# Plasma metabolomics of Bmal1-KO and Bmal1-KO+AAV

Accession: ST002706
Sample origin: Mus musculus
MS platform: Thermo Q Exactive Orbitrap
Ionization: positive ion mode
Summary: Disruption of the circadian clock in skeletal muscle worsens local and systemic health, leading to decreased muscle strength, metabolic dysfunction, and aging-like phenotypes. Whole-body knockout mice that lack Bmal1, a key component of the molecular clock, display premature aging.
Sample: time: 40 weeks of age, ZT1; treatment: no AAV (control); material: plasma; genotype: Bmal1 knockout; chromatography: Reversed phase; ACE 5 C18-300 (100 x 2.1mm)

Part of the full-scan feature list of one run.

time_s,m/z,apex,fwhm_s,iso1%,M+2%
395,231.133,1.4e5,3,11,-
395,100.076,1.1e5,5,-,-
395,236.055,1.2e5,4,13,-
396,115.039,3.1e5,3,5,-
397,307.064,6.7e5,3,12,-
397,140.107,5.7e5,7,9,-
397,133.049,3.5e5,3,-,-
398,215.175,2.5e5,2,12,-
398,158.081,2.2e5,3,7,-
399,194.117,6.9e5,16,-,-
399,185.128,1.4e5,3,8,-
399,271.074,2.0e5,9,13,5
399,170.044,1.3e5,3,-,-
400,303.070,1.3e5,2,14,-
400,132.065,1.1e5,3,-,-
401,98.512,8.6e5,108,-,-
401,265.079,7.6e5,2,12,-
401,117.055,4.1e5,3,6,-
401,243.096,2.7e5,2,11,-
401,170.544,2.3e5,2,13,-
401,99.044,2.1e5,28,7,-
402,242.099,4.6e5,2,-,-
402,262.164,5.3e5,3,13,-
402,195.122,8.8e5,3,7,-
402,240.180,6.5e5,3,11,-
402,257.146,1.3e5,5,12,-
403,302.170,1.3e5,3,16,-
404,240.120,1.5e5,3,10,-
404,199.987,3.8e5,229,5,-
404,219.098,1.1e5,2,-,-
405,137.046,2.7e5,2,-,-
405,437.175,1.5e5,3,21,-
405,320.096,3.8e5,3,14,-
405,298.114,3.4e5,4,13,-
405,185.128,2.0e5,4,10,-
405,336.069,2.0e5,3,14,-
405,166.072,1.1e5,2,-,-
406,320.242,1.4e5,2,17,-
406,122.547,1.4e5,2,-,-
407,106.065,8.6e5,3,7,-
407,170.063,1.7e5,3,-,-
407,152.056,1.2e5,2,-,-
408,305.085,1.9e5,2,13,-
408,151.061,1.6e5,2,-,-
408,367.149,1.1e5,3,22,-
408,422.163,1.1e5,2,16,-
408,146.117,3.5e5,3,8,-
409,227.102,3.7e5,3,11,-
410,247.166,3.3e5,9,13,-
410,160.096,2.3e5,3,-,-
410,240.101,1.9e5,3,17,-
412,124.087,1.1e5,86,-,-
414,154.061,2.1e5,2,-,-
414,286.103,1.6e5,2,14,-
415,189.102,1.1e5,3,19,-
415,171.065,1.0e5,3,-,-
415,115.075,7.3e5,3,6,-
415,157.083,2.6e5,3,6,-
415,135.101,2.3e5,3,7,-
415,353.196,1.3e5,2,22,-
417,210.112,1.4e5,16,-,-
419,234.079,4.2e5,2,11,4
419,195.076,1.7e5,3,9,-
419,120.044,1.1e5,3,-,-
419,251.077,1.8e5,2,12,-
419,273.059,1.5e5,2,11,-
419,137.046,1.4e5,2,-,-
420,190.107,1.3e5,3,-,-
423,185.128,5.4e5,2,10,3
425,368.093,5.9e5,3,15,9
425,311.123,4.9e5,2,16,-
425,359.191,2.9e5,3,16,-
426,178.122,4.4e5,7,12,-
427,195.112,2.4e5,3,11,-
427,130.065,1.3e5,7,-,-
428,158.081,4.8e5,2,8,-
428,180.062,1.7e5,3,15,-
428,83.050,1.4e5,3,-,-
428,174.148,6.2e5,2,9,-
428,204.060,1.5e5,3,11,-
428,196.039,1.5e5,3,-,-
428,155.013,1.1e5,3,-,-
429,85.065,4.8e5,3,7,-
429,142.086,3.3e5,3,7,-
429,173.023,1.4e5,3,-,-
429,234.079,2.0e5,2,9,-
430,219.043,3.8e5,3,8,5
430,257.147,1.1e5,11,-,-
430,297.144,3.5e5,3,14,-
430,129.055,1.5e5,3,-,-
430,111.044,1.6e5,4,-,-
431,239.148,8.6e5,3,10,-
431,284.206,5.6e5,3,14,-
431,261.130,5.0e5,3,11,-
431,256.175,2.5e5,3,11,-
431,136.073,2.0e5,3,6,-
432,171.149,1.3e5,7,-,-
433,299.084,2.0e5,2,11,-
433,259.092,1.3e5,2,12,-
433,277.102,6.6e5,2,11,-
